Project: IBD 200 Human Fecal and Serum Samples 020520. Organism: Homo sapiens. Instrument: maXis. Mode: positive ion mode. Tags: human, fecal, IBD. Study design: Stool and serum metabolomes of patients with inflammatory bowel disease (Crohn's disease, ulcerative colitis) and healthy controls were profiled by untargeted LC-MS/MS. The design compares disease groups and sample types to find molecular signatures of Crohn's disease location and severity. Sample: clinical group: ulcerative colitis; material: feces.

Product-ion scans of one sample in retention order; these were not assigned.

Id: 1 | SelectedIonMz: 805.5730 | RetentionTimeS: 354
m/z	height %
411.186	5
413.270	11
414.267	6
415.282	100
416.283	23
417.283	8

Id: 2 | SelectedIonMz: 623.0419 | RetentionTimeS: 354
m/z	height %
289.942	6
331.954	9
351.968	5
393.971	15
413.979	8
415.973	21
455.984	20
457.983	6
475.993	15
477.989	42
540.005	100
541.009	11
558.017	28
559.016	4

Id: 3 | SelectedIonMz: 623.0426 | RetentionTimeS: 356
m/z	height %
289.939	5
331.954	6
351.961	5
353.952	5
393.972	15
413.977	14
415.974	11
455.985	17
457.984	5
475.995	19
477.988	31
540.006	100
541.012	11
558.015	33

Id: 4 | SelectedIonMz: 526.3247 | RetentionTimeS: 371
m/z	height %
107.084	11
121.100	10
145.101	33
149.132	17
159.115	10
199.147	14
201.160	12
215.180	16
236.093	12
309.256	100
310.262	28
337.250	12
355.261	28
492.307	12

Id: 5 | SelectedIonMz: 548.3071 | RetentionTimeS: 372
m/z	height %
180.101	46
431.236	27
489.215	34
530.290	95
532.313	100
533.299	34

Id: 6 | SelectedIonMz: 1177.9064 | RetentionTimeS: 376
m/z	height %
339.274	2
357.279	91
358.282	19
359.284	3
375.289	48
376.292	14
393.297	6
394.302	2
749.572	2
767.581	13
768.599	6
785.593	100
786.598	52
787.598	15

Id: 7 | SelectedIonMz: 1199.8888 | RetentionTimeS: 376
m/z	height %
415.282	85
416.285	26
417.286	6
433.297	10
807.576	100
808.578	53
809.583	16
810.592	4

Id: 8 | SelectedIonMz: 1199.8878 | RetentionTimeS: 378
m/z	height %
140.066	5
155.066	6
179.069	5
193.083	6
369.144	5
381.177	7
415.280	100
416.285	25
473.231	6
599.342	6
807.570	73
808.582	43
809.584	18
810.575	5

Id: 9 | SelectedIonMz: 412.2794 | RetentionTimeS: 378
m/z	height %
105.068	10
119.087	20
123.039	14
135.113	12
147.115	10
149.130	13
199.146	17
227.178	21
316.243	11
355.271	14
357.278	54
358.285	13
397.313	100
398.306	17

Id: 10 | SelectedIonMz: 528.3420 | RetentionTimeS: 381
m/z	height %
107.084	28
119.085	27
135.116	27
154.050	23
161.131	36
175.148	35
177.126	28
201.162	62
215.182	39
236.091	100
321.256	33
339.267	48
492.310	54
493.316	40

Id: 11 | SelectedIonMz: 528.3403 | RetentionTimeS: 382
m/z	height %
121.101	34
133.101	34
135.117	41
149.132	57
161.132	43
175.147	34
177.127	41
201.164	55
215.179	45
218.080	38
236.092	53
339.267	66
492.310	100
493.315	30

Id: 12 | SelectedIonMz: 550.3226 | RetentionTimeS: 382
m/z	height %
123.042	2
191.064	2
287.200	2
331.109	2
357.286	2
437.256	3
494.319	2
532.302	24
533.306	8
548.271	2
548.341	3
550.315	100

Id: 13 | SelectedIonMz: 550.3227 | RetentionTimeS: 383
m/z	height %
165.094	28
303.151	23
532.306	100
533.304	80
534.309	46

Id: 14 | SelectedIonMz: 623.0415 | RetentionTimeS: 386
m/z	height %
289.939	6
331.955	14
351.964	8
393.970	22
413.974	15
415.974	12
455.987	18
457.982	7
475.996	22
477.990	44
478.983	6
540.005	100
541.009	12
558.018	39

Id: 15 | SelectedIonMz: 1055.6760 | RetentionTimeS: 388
m/z	height %
492.310	53
493.314	18
494.316	4
510.321	53
511.324	18
512.323	3
528.331	100
529.334	35
530.337	6

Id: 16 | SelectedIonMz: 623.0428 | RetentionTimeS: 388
m/z	height %
269.935	5
331.954	7
353.957	7
393.969	22
413.976	11
415.974	17
455.991	12
457.980	8
475.993	17
477.989	44
540.005	100
541.008	15
558.014	28
559.020	5

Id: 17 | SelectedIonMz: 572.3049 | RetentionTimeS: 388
m/z	height %
95.086	83
123.040	65
137.058	89
311.147	55
321.254	66
339.259	55
369.174	59
528.313	99
536.280	76
537.265	58
554.287	100

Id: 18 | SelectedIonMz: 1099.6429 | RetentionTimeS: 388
m/z	height %
572.296	100
573.298	30
574.302	7
1095.595	2

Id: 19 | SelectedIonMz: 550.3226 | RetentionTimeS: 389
m/z	height %
321.259	2
339.266	3
397.272	4
492.315	9
493.316	2
506.327	3
514.293	6
530.263	2
532.303	100
533.305	33
534.305	6
548.267	6

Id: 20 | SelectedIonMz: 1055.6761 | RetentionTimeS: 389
m/z	height %
492.310	63
493.312	23
494.322	3
510.322	58
511.324	17
512.329	6
528.332	100
529.336	32
530.336	6

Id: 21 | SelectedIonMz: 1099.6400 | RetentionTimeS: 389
m/z	height %
193.088	2
492.307	3
550.313	3
572.297	100
573.299	44
574.301	10
1079.588	4
1095.626	2

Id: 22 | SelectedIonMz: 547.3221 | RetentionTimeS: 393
m/z	height %
82.945	7
123.040	7
161.139	6
217.117	7
229.199	7
236.098	8
339.265	8
492.306	30
493.318	10
514.295	14
532.304	100
533.305	39

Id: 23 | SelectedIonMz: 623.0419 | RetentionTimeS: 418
m/z	height %
289.942	5
331.950	7
393.970	19
395.963	6
413.980	9
415.975	7
455.990	15
457.982	6
475.996	23
477.988	36
540.007	88
541.009	10
558.017	27
623.033	100

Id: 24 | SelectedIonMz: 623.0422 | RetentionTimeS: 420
m/z	height %
186.960	4
289.940	7
331.954	9
351.963	11
393.969	13
413.977	11
415.970	16
455.986	18
457.983	10
475.992	26
477.988	37
540.008	100
541.009	12
558.016	33

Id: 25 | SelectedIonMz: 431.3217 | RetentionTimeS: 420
m/z	height %
121.100	12
135.116	12
147.116	17
157.100	26
159.116	18
175.106	10
212.150	12
253.194	100
254.198	15
255.213	20
271.203	93
272.208	13
273.216	19
413.306	13

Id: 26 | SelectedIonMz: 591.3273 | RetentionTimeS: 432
m/z	height %
124.073	3
137.054	4
180.101	47
181.106	5
205.080	3
299.140	23
300.141	8
301.154	100
302.157	26
303.168	19
304.170	7
464.227	3
466.236	11
467.233	10

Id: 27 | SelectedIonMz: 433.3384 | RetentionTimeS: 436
m/z	height %
113.061	9
135.117	7
147.117	24
149.132	9
159.116	16
161.131	21
173.130	14
253.198	8
255.210	94
256.211	21
271.203	9
273.221	100
274.220	28
415.317	8

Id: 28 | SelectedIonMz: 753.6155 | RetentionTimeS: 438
m/z	height %
135.115	8
149.131	12
163.148	10
169.120	6
177.162	11
181.120	5
195.137	10
237.182	7
249.187	8
263.200	8
323.273	8
341.282	20
359.294	100
360.297	34

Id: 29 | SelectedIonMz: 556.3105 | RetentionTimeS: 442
m/z	height %
123.041	38
128.955	20
181.079	18
185.045	19
421.268	19
503.306	18
512.307	100
513.306	28
554.291	19

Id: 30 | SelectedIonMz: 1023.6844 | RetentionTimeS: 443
m/z	height %
341.283	5
494.327	92
495.327	26
496.332	4
512.338	100
513.340	33
514.344	8
515.349	4
556.298	2

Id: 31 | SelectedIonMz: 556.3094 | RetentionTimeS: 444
m/z	height %
123.040	48
197.081	38
209.078	48
235.121	48
512.309	100
513.307	53

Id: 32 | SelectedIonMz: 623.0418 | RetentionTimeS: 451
m/z	height %
289.942	6
323.256	14
331.951	7
353.954	8
393.974	18
413.977	11
415.970	9
455.988	18
457.979	6
476.000	12
477.991	32
540.005	100
541.006	8
558.014	23

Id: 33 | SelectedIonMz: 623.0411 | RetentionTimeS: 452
m/z	height %
323.252	10
331.956	7
351.960	6
393.969	13
413.978	10
415.976	12
455.989	13
475.991	18
477.990	34
540.004	100
541.006	22
558.022	31

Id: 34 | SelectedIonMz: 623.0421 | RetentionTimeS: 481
m/z	height %
289.941	6
331.957	6
351.960	5
353.950	9
393.969	11
413.974	11
415.972	12
455.989	17
457.983	10
475.996	24
477.989	31
540.005	100
541.006	11
558.017	32

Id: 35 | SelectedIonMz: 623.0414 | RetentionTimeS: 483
m/z	height %
289.941	7
331.949	6
351.958	7
353.961	5
393.971	13
413.974	9
415.971	16
455.987	17
456.990	6
475.994	21
477.991	29
540.007	100
541.013	14
558.016	33

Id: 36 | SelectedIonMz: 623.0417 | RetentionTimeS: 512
m/z	height %
269.938	7
274.936	5
291.939	6
329.955	5
331.954	10
393.969	22
413.975	17
415.972	9
455.990	11
475.988	17
477.987	33
540.007	100
541.000	11
558.019	23

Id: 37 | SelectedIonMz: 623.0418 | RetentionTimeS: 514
m/z	height %
289.940	5
331.949	5
351.956	7
393.971	12
413.979	8
415.969	7
455.989	11
457.985	5
475.996	15
477.989	24
540.006	82
541.008	8
558.021	20
623.032	100

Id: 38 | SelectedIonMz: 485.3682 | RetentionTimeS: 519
m/z	height %
80.947	5
179.070	11
181.076	4
184.889	7
283.263	5
485.361	100

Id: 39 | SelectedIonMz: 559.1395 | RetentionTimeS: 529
m/z	height %
90.976	4
165.051	4
184.888	5
197.081	5
223.091	4
226.949	5
283.114	4
501.386	4
559.132	100

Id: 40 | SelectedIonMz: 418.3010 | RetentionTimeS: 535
m/z	height %
69.071	10
81.071	9
83.084	14
97.100	9
108.044	16
109.099	8
134.022	18
136.038	100
152.033	23
180.028	10
206.076	7
218.080	11
246.108	9
278.140	8

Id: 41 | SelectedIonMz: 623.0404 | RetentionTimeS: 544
m/z	height %
289.945	7
331.952	9
351.958	10
393.970	24
413.975	18
415.967	11
455.985	20
457.977	10
475.994	17
477.990	38
478.990	7
540.006	100
541.006	8
558.017	28

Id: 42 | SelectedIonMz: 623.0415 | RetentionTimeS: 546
m/z	height %
289.940	5
291.940	6
331.954	17
393.975	20
413.972	12
415.973	14
455.989	11
457.982	8
475.993	11
477.987	43
540.005	100
541.014	11
558.015	31
623.032	95

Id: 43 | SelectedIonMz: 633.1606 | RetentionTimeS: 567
m/z	height %
123.040	58
163.070	48
165.091	55
171.102	52
184.886	61
200.955	67
209.078	60
211.095	55
223.090	54
226.952	100
237.106	60
253.105	57
294.871	76
629.494	51

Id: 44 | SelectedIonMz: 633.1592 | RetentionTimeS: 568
m/z	height %
80.948	38
90.976	69
95.050	48
123.041	97
165.053	54
177.085	56
197.076	38
216.919	42
226.951	100
261.187	35
346.792	48
369.111	38
559.454	36
630.457	42

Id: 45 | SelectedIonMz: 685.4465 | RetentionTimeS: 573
m/z	height %
123.039	9
132.984	6
137.055	6
209.075	9
250.111	6
253.099	7
253.140	6
267.121	7
279.117	6
365.192	6
381.183	6
383.186	6
393.236	12
685.437	100

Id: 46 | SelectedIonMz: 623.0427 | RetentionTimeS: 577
m/z	height %
123.042	10
331.954	8
373.961	6
393.971	15
413.975	13
415.977	11
455.992	14
457.992	6
475.993	27
477.992	35
478.987	6
494.004	7
540.004	100
558.013	25

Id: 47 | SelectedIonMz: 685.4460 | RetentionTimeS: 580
m/z	height %
123.041	18
137.057	6
139.072	6
158.962	7
181.085	5
200.948	6
216.918	9
218.920	5
226.948	13
251.128	8
325.155	5
683.334	5
683.521	5
685.438	100

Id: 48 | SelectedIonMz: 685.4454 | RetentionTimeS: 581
m/z	height %
123.041	100
137.056	85
181.086	75
200.952	64
211.094	52
216.922	69
226.946	71
253.100	72
255.116	57
295.149	83
307.160	64
310.830	52
335.148	49
383.164	47

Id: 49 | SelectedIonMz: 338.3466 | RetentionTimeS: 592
m/z	height %
69.069	100
79.054	48
81.069	73
83.085	83
93.069	66
95.085	79
97.064	52
97.100	67
100.075	48
107.086	60
111.080	38
114.090	44
121.100	33
135.116	60

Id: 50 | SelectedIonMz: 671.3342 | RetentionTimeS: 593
m/z	height %
83.084	8
90.976	7
109.100	8
114.093	9
123.038	14
123.116	8
137.055	8
197.080	12
216.922	8
226.950	10
267.118	7
303.310	16
321.318	21
338.340	100

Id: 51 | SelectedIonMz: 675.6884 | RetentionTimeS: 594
m/z	height %
97.100	4
109.100	6
111.116	7
114.091	8
121.100	5
139.109	4
142.123	5
149.133	6
303.304	14
304.306	5
321.315	25
322.318	5
338.340	100
339.344	31

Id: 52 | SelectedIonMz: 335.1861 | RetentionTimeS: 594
m/z	height %
69.069	65
79.053	34
81.069	45
83.085	100
93.069	61
95.084	56
97.064	43
97.100	60
100.075	39
107.084	35
109.100	38
111.079	43
121.100	45
135.116	37

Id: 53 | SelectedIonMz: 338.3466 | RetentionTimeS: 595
m/z	height %
69.069	80
81.069	51
83.085	100
93.069	60
95.085	55
97.064	45
97.100	73
100.075	50
107.085	57
109.100	38
111.079	34
114.091	38
121.100	48
135.116	50

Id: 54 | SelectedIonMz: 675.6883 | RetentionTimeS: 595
m/z	height %
83.084	6
95.085	7
97.102	9
109.100	5
125.096	5
142.121	4
149.131	5
163.148	5
200.953	6
303.305	11
321.314	29
322.313	5
338.340	100
339.342	34

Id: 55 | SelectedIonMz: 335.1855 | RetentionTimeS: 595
m/z	height %
67.054	41
69.069	76
81.069	62
83.085	84
93.069	57
95.085	65
97.065	60
97.100	100
100.075	50
107.085	86
109.099	43
121.100	42
135.115	46
149.131	38

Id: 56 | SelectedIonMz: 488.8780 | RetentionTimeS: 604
m/z	height %
80.947	49
90.977	44
137.055	49
158.965	40
209.079	47
211.095	25
216.925	58
218.917	57
226.951	100
231.056	23
235.129	40
279.158	41
313.163	25
487.324	35

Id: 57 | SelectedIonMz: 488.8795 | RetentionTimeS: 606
m/z	height %
123.039	42
158.963	74
179.066	18
181.081	19
193.081	15
197.077	16
200.954	16
206.898	14
209.077	39
216.921	84
226.950	100
281.086	14
486.395	15
487.221	15

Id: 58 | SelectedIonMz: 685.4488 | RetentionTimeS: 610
m/z	height %
123.040	62
137.055	57
179.068	43
181.087	76
193.082	40
207.099	58
216.921	100
226.950	89
251.129	35
253.144	44
311.145	59
323.150	38
683.513	36
683.625	74

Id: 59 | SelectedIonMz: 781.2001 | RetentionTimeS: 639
m/z	height %
123.040	37
151.070	14
165.050	14
179.067	16
195.097	16
203.065	16
210.087	14
216.921	27
226.950	100
237.108	20
291.168	14
317.174	20
367.170	16
437.210	14

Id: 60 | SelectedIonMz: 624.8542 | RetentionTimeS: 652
m/z	height %
123.039	2
137.056	3
216.924	4
226.951	9
393.973	2
477.993	3
540.003	12
558.022	3
622.028	100
623.031	21

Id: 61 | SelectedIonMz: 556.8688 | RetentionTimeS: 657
m/z	height %
90.976	54
123.037	20
124.047	26
158.963	100
181.090	25
193.081	19
195.097	23
200.951	21
216.920	69
226.948	72
235.055	20
237.111	38
253.103	21
295.110	22

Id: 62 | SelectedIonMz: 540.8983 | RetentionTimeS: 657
m/z	height %
83.059	11
123.042	12
137.056	12
200.951	100
216.922	22
218.919	10
226.949	12
253.101	10
282.278	13
283.112	10
295.149	13
299.303	16
336.925	17
539.283	25

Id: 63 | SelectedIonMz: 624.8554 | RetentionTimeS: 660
m/z	height %
80.947	3
90.976	2
123.040	4
158.965	4
211.091	3
216.920	4
226.950	10
237.109	3
475.991	4
477.988	4
540.001	12
541.026	2
622.029	100
623.036	12

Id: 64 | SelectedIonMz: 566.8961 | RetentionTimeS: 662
m/z	height %
90.975	32
123.041	31
158.963	54
181.082	11
193.079	10
195.099	8
200.946	8
226.952	100
237.106	19
251.121	8
279.156	10
291.123	10
293.136	8
310.312	10

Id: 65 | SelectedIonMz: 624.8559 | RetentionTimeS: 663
m/z	height %
158.963	2
163.077	2
216.921	7
226.950	14
251.129	2
352.896	4
362.926	3
420.886	3
622.028	100
623.032	16

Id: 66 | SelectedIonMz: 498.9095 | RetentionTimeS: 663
m/z	height %
90.976	31
123.040	9
137.056	15
158.962	50
181.082	14
197.077	8
209.080	9
226.949	100
237.106	9
253.103	9
267.115	11
351.187	17
367.171	10
497.231	22

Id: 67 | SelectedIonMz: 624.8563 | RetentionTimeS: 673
m/z	height %
80.946	2
90.976	6
158.963	4
195.095	3
200.951	4
216.921	7
218.920	4
226.951	23
237.106	3
351.169	3
477.995	4
540.006	16
622.029	100
623.027	15

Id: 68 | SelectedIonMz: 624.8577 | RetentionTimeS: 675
m/z	height %
80.947	2
90.977	4
123.041	2
158.963	5
200.951	2
216.924	8
218.923	2
226.949	12
237.104	2
475.992	2
540.001	10
558.025	3
622.028	100
623.033	18

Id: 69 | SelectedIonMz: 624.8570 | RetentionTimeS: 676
m/z	height %
123.040	4
137.057	2
158.962	4
200.950	2
209.077	3
216.922	5
218.917	4
226.951	18
475.989	3
477.990	2
540.005	13
558.013	4
622.028	100
623.033	22

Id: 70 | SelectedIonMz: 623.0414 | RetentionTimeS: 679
m/z	height %
181.078	18
209.076	14
216.921	72
218.921	29
226.951	100
237.107	18
337.161	15
393.975	16
415.978	24
455.989	16
477.981	22
540.004	91
541.010	15
558.012	16

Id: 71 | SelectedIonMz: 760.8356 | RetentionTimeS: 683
m/z	height %
181.082	8
195.100	12
216.922	26
226.950	100
237.115	11
251.126	9
294.938	11
307.149	9
352.898	33
354.892	10
362.926	18
365.151	9
420.883	9
430.908	19

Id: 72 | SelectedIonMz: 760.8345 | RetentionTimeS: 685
m/z	height %
123.039	15
158.964	10
216.919	42
218.919	8
226.950	100
237.105	8
295.153	7
298.974	7
311.149	9
352.896	24
362.931	9
400.827	7
420.883	11
422.869	11

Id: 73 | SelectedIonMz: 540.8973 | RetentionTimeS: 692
m/z	height %
123.041	11
137.057	8
181.084	15
200.951	100
211.086	7
216.921	18
218.919	12
226.952	10
237.109	22
256.261	10
311.146	7
336.926	31
409.217	8
539.284	38

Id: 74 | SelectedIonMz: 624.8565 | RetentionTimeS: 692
m/z	height %
90.977	3
123.042	3
158.962	6
181.081	2
216.924	8
218.918	4
226.950	12
413.975	2
455.988	4
477.990	3
540.003	9
558.026	2
622.028	100
623.030	21

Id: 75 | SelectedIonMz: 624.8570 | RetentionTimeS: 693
m/z	height %
90.976	3
123.039	4
158.962	6
211.093	3
216.922	11
226.951	14
237.109	6
393.972	3
455.995	4
477.991	5
540.004	10
558.017	5
622.027	100
623.034	16

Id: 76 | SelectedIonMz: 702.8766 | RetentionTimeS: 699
m/z	height %
90.976	5
123.041	7
152.043	5
158.964	17
162.994	6
195.095	6
200.953	7
216.919	21
226.951	100
298.975	5
362.923	16
430.908	13
699.340	5
699.597	15

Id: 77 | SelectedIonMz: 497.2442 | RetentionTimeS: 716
m/z	height %
90.976	54
123.039	25
158.963	100
179.065	8
181.083	13
197.079	11
209.078	14
223.094	8
226.950	53
237.112	15
251.124	9
267.118	8
318.790	7
495.252	10

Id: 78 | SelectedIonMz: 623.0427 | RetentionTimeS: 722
m/z	height %
90.977	51
123.041	23
158.964	39
216.922	78
218.925	19
226.951	100
237.112	32
309.170	21
393.965	25
475.989	19
477.979	32
540.003	100
541.012	28
558.019	38

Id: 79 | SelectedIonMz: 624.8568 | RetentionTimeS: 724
m/z	height %
90.976	2
123.042	5
137.058	2
158.963	6
200.950	2
216.922	9
218.918	3
226.951	13
323.147	3
367.170	3
477.989	5
540.009	7
622.029	100
623.030	16

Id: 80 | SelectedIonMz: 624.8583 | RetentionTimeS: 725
m/z	height %
90.977	2
123.041	5
158.964	8
200.950	3
216.919	10
226.950	15
237.108	3
351.178	3
413.977	3
477.989	4
540.005	9
558.010	3
622.029	100
623.030	17

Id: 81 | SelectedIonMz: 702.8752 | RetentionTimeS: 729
m/z	height %
90.977	7
123.040	10
158.962	13
181.080	4
193.083	7
200.951	10
216.920	5
226.951	100
237.104	10
243.944	5
275.116	5
362.927	16
430.916	4
700.599	6

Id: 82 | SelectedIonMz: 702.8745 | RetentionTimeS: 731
m/z	height %
123.042	10
158.963	15
165.051	5
179.110	6
193.086	7
197.075	6
216.918	5
226.950	100
267.120	7
294.935	11
362.926	25
430.912	15
699.628	8
701.340	7

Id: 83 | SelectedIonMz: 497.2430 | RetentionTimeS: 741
m/z	height %
90.976	72
121.064	9
123.042	21
137.057	7
158.963	100
161.014	8
163.071	10
194.091	7
197.075	9
209.076	9
226.953	46
233.119	8
237.113	11
251.126	12

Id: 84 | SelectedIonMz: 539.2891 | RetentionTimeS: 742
m/z	height %
123.043	21
158.964	12
181.084	10
195.098	10
200.951	100
216.921	10
237.107	16
251.123	9
253.107	13
256.260	10
283.264	8
311.288	13
537.300	8
539.286	9

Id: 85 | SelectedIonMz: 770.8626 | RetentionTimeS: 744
m/z	height %
123.041	14
158.963	11
216.918	7
226.949	100
237.106	9
251.122	6
279.130	7
298.976	7
362.923	18
421.216	8
430.915	12
498.897	12
545.236	6
768.707	7

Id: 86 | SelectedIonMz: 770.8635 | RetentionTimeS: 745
m/z	height %
137.056	8
158.962	8
181.123	8
200.948	19
216.923	16
218.919	9
226.951	100
227.954	8
251.122	13
253.103	13
294.940	12
336.923	8
362.926	41
430.915	28

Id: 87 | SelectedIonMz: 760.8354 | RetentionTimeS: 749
m/z	height %
158.962	15
197.078	9
216.922	54
218.919	16
226.950	100
237.106	13
294.941	19
298.969	9
352.896	37
362.927	30
420.886	18
422.882	10
488.873	12
757.377	10

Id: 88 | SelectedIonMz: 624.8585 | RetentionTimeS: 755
m/z	height %
137.058	3
158.962	8
181.080	4
209.074	3
216.922	9
218.920	4
226.950	13
293.133	3
362.925	3
475.984	3
477.990	5
540.005	9
622.028	100
623.027	15

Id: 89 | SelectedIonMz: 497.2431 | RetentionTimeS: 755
m/z	height %
90.976	100
121.061	16
123.041	16
158.963	65
165.050	7
179.107	8
193.082	7
223.093	8
226.951	48
251.131	9
253.141	8
295.148	11
319.793	8
495.268	10

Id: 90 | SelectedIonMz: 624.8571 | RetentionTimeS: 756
m/z	height %
158.963	8
181.082	3
216.922	9
221.114	3
226.950	15
237.110	6
393.969	4
415.964	4
475.994	4
477.992	5
540.001	12
558.010	5
622.029	100
623.030	16

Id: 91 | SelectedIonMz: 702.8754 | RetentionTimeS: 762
m/z	height %
90.976	8
123.040	9
158.965	10
200.950	12
216.917	5
226.952	100
237.112	6
294.944	6
336.925	8
351.172	5
362.925	22
430.911	11
699.614	8
700.630	8
